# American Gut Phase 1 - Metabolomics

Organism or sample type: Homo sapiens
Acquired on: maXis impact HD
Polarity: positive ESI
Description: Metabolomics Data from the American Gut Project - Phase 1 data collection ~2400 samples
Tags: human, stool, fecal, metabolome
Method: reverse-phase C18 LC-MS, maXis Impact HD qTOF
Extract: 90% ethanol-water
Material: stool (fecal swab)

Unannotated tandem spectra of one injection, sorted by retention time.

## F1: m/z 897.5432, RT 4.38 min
896.0272:9 895.7820:7 895.0433:6 894.7827:9 894.5394:4 397.2436:5 353.2157:7 309.1908:10 287.1727:5 265.1649:18 243.1521:18 234.1458:4 221.1382:26 219.1211:4 212.1325:5 210.1142:5 199.1250:9 190.1194:5 188.1007:5 177.1107:46 175.0949:8 168.1050:6 166.0894:5 155.0971:9 146.0928:13 144.0743:8 134.0887:6 133.0842:100 131.0677:7 124.0793:23 117.0888:13 113.0573:6 102.0665:11 89.0579:70 87.0425:19 80.0530:9

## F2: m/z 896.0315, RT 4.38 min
896.0259:10 485.2983:4 397.2426:4 353.2129:7 331.2029:4 309.1879:11 287.1743:7 265.1635:19 243.1503:17 221.1373:25 219.1214:5 212.1334:5 210.1144:4 199.1247:15 190.1189:8 188.1027:8 177.1111:65 175.0954:10 168.1071:11 166.0882:7 161.1162:5 159.0997:6 155.0990:11 146.0931:17 144.0759:7 134.0862:6 133.0842:100 131.0693:8 124.0799:14 117.0894:16 113.0588:6 102.0667:14 89.0579:83 87.0420:17 80.0531:8

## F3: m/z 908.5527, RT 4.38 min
907.0357:12 906.7886:6 906.0491:9 905.7932:10 905.5474:5 397.2433:6 353.2168:9 309.1899:13 287.1781:7 265.1627:21 254.1408:6 243.1507:16 232.1288:7 221.1367:38 219.1204:6 212.1328:8 199.1241:19 190.1199:8 188.1033:6 177.1109:59 175.0943:8 168.1054:10 166.0897:7 161.1165:5 155.0987:13 146.0922:12 144.0756:8 133.0840:100 131.0690:10 124.0791:14 117.0893:16 113.0587:7 102.0664:12 89.0578:67 87.0421:18 80.0536:6

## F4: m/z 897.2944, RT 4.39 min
895.5406:4 895.0365:7 894.7827:7 573.3554:4 529.3215:5 397.2433:6 353.2204:8 309.1886:9 287.1744:7 265.1623:25 243.1501:17 234.1497:5 221.1369:32 212.1307:10 199.1237:16 190.1189:7 178.1138:5 177.1109:48 175.0952:11 168.1048:8 166.0892:9 161.1152:9 159.0985:6 155.0977:14 146.0930:12 144.0750:7 134.0873:7 133.0842:100 131.0689:8 124.0787:25 117.0887:13 113.0581:7 102.0653:12 89.0579:88 87.0426:26 80.0532:6

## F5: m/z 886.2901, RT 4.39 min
886.2787:7 884.0342:6 883.7843:7 485.2993:7 441.2658:6 397.2416:7 353.2181:15 309.1886:15 287.1793:6 265.1638:20 254.1387:6 243.1513:12 232.1277:6 221.1368:25 212.1313:8 199.1243:13 190.1184:6 178.1125:6 177.1107:55 175.0936:11 168.1056:10 166.0891:12 159.1000:5 155.0978:17 146.0928:21 144.0754:9 134.0877:6 133.0843:100 131.0688:14 124.0801:21 117.0885:10 102.0654:12 90.0619:6 89.0580:75 87.0426:24 80.0525:9

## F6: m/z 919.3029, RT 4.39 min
917.7858:8 917.3075:10 917.0510:10 916.8008:9 916.5488:5 397.2461:6 353.2153:5 331.2029:4 309.1898:13 287.1749:5 265.1640:16 243.1502:14 221.1374:32 199.1254:13 190.1199:6 188.1013:5 178.1156:6 177.1105:57 175.0953:7 168.1048:5 166.0873:7 161.1147:6 159.1003:4 155.0993:9 146.0917:12 144.0754:11 134.0879:8 133.0843:100 131.0681:6 124.0792:16 117.0894:14 113.0579:5 102.0666:13 89.0577:78 87.0420:27 80.0528:9

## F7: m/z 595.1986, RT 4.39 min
265.1635:9 243.1515:8 221.1370:26 199.1240:17 190.1194:8 178.1133:4 177.1108:64 175.0944:5 168.1056:15 166.0884:4 155.0977:28 146.0924:32 144.0765:5 134.0876:6 133.0842:100 131.0683:6 124.0792:50 117.0892:8 102.0659:39 90.0618:4 89.0580:91 87.0421:18 80.0533:27

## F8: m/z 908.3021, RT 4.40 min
906.7781:8 906.2957:8 906.0529:7 905.8088:6 905.5306:8 397.2439:5 353.2156:8 309.1922:12 287.1798:8 265.1638:22 254.1425:6 243.1504:13 221.1384:31 219.1242:6 212.1304:7 210.1149:9 199.1237:17 190.1196:14 188.1003:5 177.1107:61 175.0990:7 168.1063:13 166.0876:12 161.1139:9 155.0974:11 146.0931:19 144.0751:10 134.0862:6 133.0840:100 131.0697:9 124.0783:24 117.0876:14 102.0657:16 89.0581:84 87.0423:30 80.0532:8

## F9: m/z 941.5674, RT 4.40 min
940.0490:14 939.8073:9 939.3151:10 939.0640:8 938.8184:15 938.5657:9 938.0783:5 441.2659:7 397.2370:5 353.2159:8 309.1900:10 265.1628:17 243.1517:10 221.1367:29 219.1201:5 210.1160:8 199.1243:10 190.1197:7 188.1023:9 177.1108:54 175.0940:11 168.1049:9 166.0893:8 155.0992:7 146.0939:10 144.0751:12 134.0880:5 133.0842:100 131.0677:14 124.0785:16 117.0896:20 113.0583:9 102.0659:10 89.0577:75 87.0427:22 80.0521:6

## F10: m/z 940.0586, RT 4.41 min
940.0533:13 938.0767:6 937.8305:6 397.2469:4 353.2153:6 309.1893:6 287.1711:6 265.1641:15 254.1444:7 243.1509:13 234.1439:4 221.1366:22 219.1216:6 212.1297:5 199.1249:7 190.1189:6 188.1028:8 178.1151:5 177.1107:55 175.0941:7 168.1088:8 166.0892:6 161.1164:5 155.0979:7 146.0922:11 144.0765:10 134.0877:8 133.0846:100 131.0687:7 124.0802:17 117.0889:12 113.0580:7 102.0658:15 89.0581:63 87.0419:16 80.0528:9

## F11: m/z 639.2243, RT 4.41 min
309.1899:5 265.1640:13 243.1503:14 232.1280:5 221.1373:34 212.1315:6 210.1153:5 199.1241:23 190.1188:10 188.1016:6 178.1134:5 177.1109:72 175.0946:7 168.1058:21 166.0890:6 155.0978:27 146.0927:33 144.0756:6 134.0874:7 133.0843:100 131.0688:8 124.0792:41 117.0895:10 102.0660:33 89.0580:88 87.0423:19 80.0530:20

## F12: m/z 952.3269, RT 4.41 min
950.8156:9 950.5711:6 950.3199:6 950.0734:11 949.8207:12 949.5665:9 948.5872:7 485.2948:4 441.2708:4 397.2355:6 353.2160:9 309.1906:14 265.1619:23 243.1525:9 221.1379:22 219.1206:6 210.1153:5 199.1222:12 188.1026:8 177.1113:56 168.1059:5 166.0880:13 161.1152:5 159.1002:6 155.0981:8 146.0933:13 144.0751:8 134.0899:9 133.0844:100 131.0684:8 124.0788:16 117.0890:12 115.0729:5 102.0660:10 89.0580:66 87.0429:18

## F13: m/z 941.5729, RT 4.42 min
940.0578:16 939.5525:7 939.3206:7 939.0683:13 938.8121:9 938.5677:7 937.8346:6 485.3033:5 397.2447:6 353.2159:11 309.1909:12 265.1631:16 243.1473:9 221.1363:24 210.1145:6 199.1244:12 190.1185:6 188.1018:6 177.1111:65 168.1046:8 161.1191:5 159.0999:6 155.0976:9 146.0928:16 144.0768:6 134.0877:5 133.0844:100 131.0688:9 124.0791:21 117.0891:18 113.0577:6 102.0669:12 90.0619:5 89.0579:78 87.0417:24 80.0536:9

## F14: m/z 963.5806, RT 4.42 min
962.0660:20 961.8128:11 961.5747:17 961.3328:11 961.0804:19 960.8257:10 960.5721:9 960.3330:6 960.0898:7 959.8345:10 959.5956:6 441.2669:5 309.1893:10 265.1617:14 243.1511:17 232.1283:8 221.1375:22 210.1153:9 190.1195:9 188.1020:13 177.1100:51 175.0937:13 168.1061:6 166.0884:12 157.0847:5 155.0977:13 146.0922:15 144.0751:14 133.0838:100 131.0684:9 124.0797:24 117.0897:18 102.0665:14 89.0580:84 87.0420:20 80.0532:13

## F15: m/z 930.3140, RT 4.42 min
928.8008:11 928.5535:8 928.3163:6 928.0587:12 927.8096:8 927.5579:9 926.8271:8 617.3759:6 485.2979:8 354.2105:6 353.2190:11 309.1899:8 287.1789:9 265.1634:23 243.1518:14 221.1364:33 219.1231:9 199.1263:12 190.1210:9 188.1039:8 177.1108:48 168.1074:8 166.0892:11 157.0840:7 155.0966:11 146.0941:22 144.0740:10 133.0839:100 131.0673:7 124.0798:30 117.0892:14 115.0739:6 102.0655:17 89.0575:90 87.0427:23 80.0527:13

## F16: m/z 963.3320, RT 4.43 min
961.8186:12 961.5946:6 961.0748:13 960.8375:13 960.5759:10 959.8546:7 959.5831:6 397.2398:7 353.2170:6 309.1881:8 287.1760:7 265.1635:13 254.1428:6 243.1525:14 221.1370:23 199.1268:6 190.1185:7 188.1014:12 177.1114:53 175.0957:9 168.1048:6 161.1143:5 159.1004:8 155.0961:16 146.0925:15 144.0759:17 134.0873:8 133.0838:100 131.0680:7 124.0780:20 117.0875:7 113.0577:8 102.0660:9 89.0584:81 87.0424:15 80.0521:11

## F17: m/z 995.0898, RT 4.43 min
995.0842:19 993.1226:7 992.8598:12 992.6006:13 992.3741:6 992.0731:6 991.3736:7 991.0804:8 485.2921:6 397.2441:8 353.2181:11 331.2013:6 309.1873:11 265.1642:20 232.1326:7 221.1358:25 219.1207:7 210.1197:8 199.1271:6 188.0998:18 177.1104:62 175.0940:7 168.1042:11 166.0878:23 155.0981:11 146.0944:14 144.0741:27 133.0844:98 131.0702:13 124.0804:13 117.0901:17 113.0571:7 102.0649:7 89.0580:100 87.0418:21 80.0531:11

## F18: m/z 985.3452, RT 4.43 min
985.3322:19 983.8300:17 983.3508:11 983.0901:19 982.8502:20 982.5765:13 982.1095:10 981.8483:15 981.6080:6 573.3427:7 309.1906:11 277.0954:6 265.1605:7 243.1467:7 221.1365:13 210.1140:7 199.1245:12 190.1139:6 188.1009:7 178.1159:9 177.1101:52 175.0957:9 166.0891:20 159.1007:7 155.0991:10 146.0943:10 144.0761:22 133.0843:100 131.0676:8 124.0800:21 117.0904:8 113.0586:7 102.0661:10 89.0575:92 87.0421:21 80.0529:7

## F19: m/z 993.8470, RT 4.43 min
993.8521:13 990.6021:5 990.0931:7 989.8573:5 745.4197:5 613.3425:5 375.1960:7 309.1905:10 287.1769:7 265.1657:8 254.1411:6 243.1515:7 232.1261:5 221.1366:21 210.1150:5 199.1241:13 188.0997:10 178.1137:7 177.1109:49 175.0947:10 166.0888:14 159.1003:10 155.0992:5 146.0924:11 144.0767:14 134.0869:7 133.0844:100 131.0687:11 124.0788:11 117.0894:11 113.0577:6 102.0665:10 90.0600:5 89.0577:71 87.0421:24 80.0534:9

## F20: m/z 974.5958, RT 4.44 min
973.0710:22 972.8322:27 972.5877:8 972.3437:8 972.0840:14 971.8378:10 971.5955:6 971.3528:6 970.8538:6 970.6063:7 828.1271:6 441.2744:13 309.1877:15 265.1628:21 243.1476:7 221.1371:40 219.1162:7 210.1178:6 199.0932:6 188.1037:10 177.1101:63 175.0917:11 168.1064:7 166.0890:19 157.0856:7 146.0923:25 144.0748:14 134.0888:8 133.0847:100 131.0700:12 124.0799:15 117.0893:15 113.0585:7 102.0682:15 89.0574:65 87.0420:19

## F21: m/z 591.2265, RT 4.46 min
309.1913:5 265.1620:8 243.1495:8 221.1380:25 212.1321:5 210.1147:5 199.1239:20 190.1190:11 188.1028:6 178.1139:4 177.1108:71 175.0935:6 168.1057:19 166.0883:6 155.0981:32 146.0924:40 144.0760:6 134.0874:5 133.0842:100 131.0690:7 124.0792:48 117.0892:8 102.0661:38 89.0579:88 87.0423:18 80.0530:23

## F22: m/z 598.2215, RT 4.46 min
309.1885:5 265.1641:9 243.1509:9 221.1369:24 210.1159:5 199.1249:19 190.1198:8 188.1024:6 178.1137:5 177.1108:61 175.0938:5 168.1059:21 166.0885:8 155.0977:28 146.0925:36 144.0760:9 134.0881:8 133.0843:100 131.0685:6 124.0793:47 117.0891:8 102.0662:41 90.0614:5 89.0580:90 87.0422:19 80.0530:23

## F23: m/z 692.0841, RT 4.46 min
353.2129:4 309.1890:6 265.1636:15 254.1436:5 243.1508:15 232.1275:5 221.1378:30 219.1191:5 212.1328:4 210.1149:6 199.1247:19 190.1192:12 188.1026:10 178.1145:5 177.1108:67 175.0939:6 168.1057:17 166.0890:11 155.0984:22 146.0923:30 144.0756:9 134.0880:6 133.0842:100 131.0682:7 124.0793:35 117.0894:16 102.0663:28 90.0611:4 89.0581:85 87.0424:17 80.0531:18

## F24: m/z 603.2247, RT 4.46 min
265.1638:10 243.1508:9 221.1370:29 212.1329:5 199.1237:20 190.1191:11 188.1019:6 178.1135:4 177.1110:61 175.0947:5 168.1058:18 166.0886:9 155.0981:28 146.0926:34 144.0761:7 134.0869:8 133.0843:100 131.0671:9 124.0794:48 117.0896:10 102.0662:39 89.0580:90 87.0424:19 80.0531:29

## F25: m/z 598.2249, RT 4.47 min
265.1630:8 243.1504:12 221.1373:28 210.1157:5 199.1251:18 190.1191:10 188.1028:7 178.1137:5 177.1109:69 175.0941:6 168.1055:20 166.0887:8 155.0977:31 146.0923:38 144.0755:5 134.0876:6 133.0843:100 131.0691:7 124.0791:48 117.0889:9 102.0661:43 89.0580:80 87.0423:20 80.0530:23

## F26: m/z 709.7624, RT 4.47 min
353.2151:5 309.1913:6 276.1555:5 265.1638:10 254.1409:4 243.1506:13 232.1282:7 221.1366:28 210.1145:8 199.1242:20 190.1185:10 188.1020:7 177.1112:60 175.0935:4 168.1063:17 166.0889:7 155.0972:15 146.0926:20 144.0755:12 134.0873:8 133.0843:100 131.0700:5 124.0791:35 117.0892:13 102.0663:26 89.0579:82 87.0426:19 80.0532:14

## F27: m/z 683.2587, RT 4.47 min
353.2182:4 309.1911:7 276.1583:5 265.1637:13 254.1447:7 243.1513:10 232.1277:6 221.1371:34 212.1302:7 210.1146:7 199.1241:22 190.1183:10 188.1034:6 178.1124:4 177.1105:77 175.0934:7 168.1055:14 166.0872:8 155.0981:27 146.0921:36 144.0758:12 134.0885:9 133.0842:100 131.0693:8 124.0793:46 117.0885:10 102.0661:35 90.0618:8 89.0577:100 87.0422:24 80.0528:25

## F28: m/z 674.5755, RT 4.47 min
353.2163:4 309.1833:8 265.1628:11 254.1410:4 243.1485:14 232.1272:5 221.1370:28 210.1150:7 199.1238:19 190.1206:10 188.1026:10 178.1126:5 177.1105:68 175.0940:4 168.1063:19 166.0894:8 155.0973:19 146.0921:30 144.0752:10 134.0865:5 133.0842:100 131.0680:9 124.0796:41 117.0889:14 102.0665:32 90.0620:4 89.0581:96 87.0421:23 80.0525:18

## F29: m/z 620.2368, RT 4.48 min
540.0037:9 309.1903:5 265.1635:9 243.1495:13 232.1295:5 221.1375:29 212.1336:5 210.1154:7 199.1241:20 190.1182:12 188.1015:8 177.1109:66 175.0942:5 168.1061:18 166.0890:11 155.0983:29 146.0924:37 144.0756:8 134.0887:5 133.0843:100 131.0686:7 124.0792:44 117.0893:8 102.0660:38 90.0619:5 89.0580:82 87.0421:17 80.0533:17

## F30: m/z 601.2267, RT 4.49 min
287.1697:4 265.1638:9 243.1495:8 232.1293:8 221.1371:20 212.1336:5 210.1156:5 199.1236:17 190.1174:7 188.1028:6 178.1162:4 177.1107:60 175.0929:4 168.1053:18 166.0900:10 155.0975:28 146.0923:26 144.0769:9 134.0878:6 133.0844:100 131.0676:6 124.0790:46 117.0880:8 111.0718:4 102.0664:53 90.0624:6 89.0582:82 87.0422:20 80.0527:29
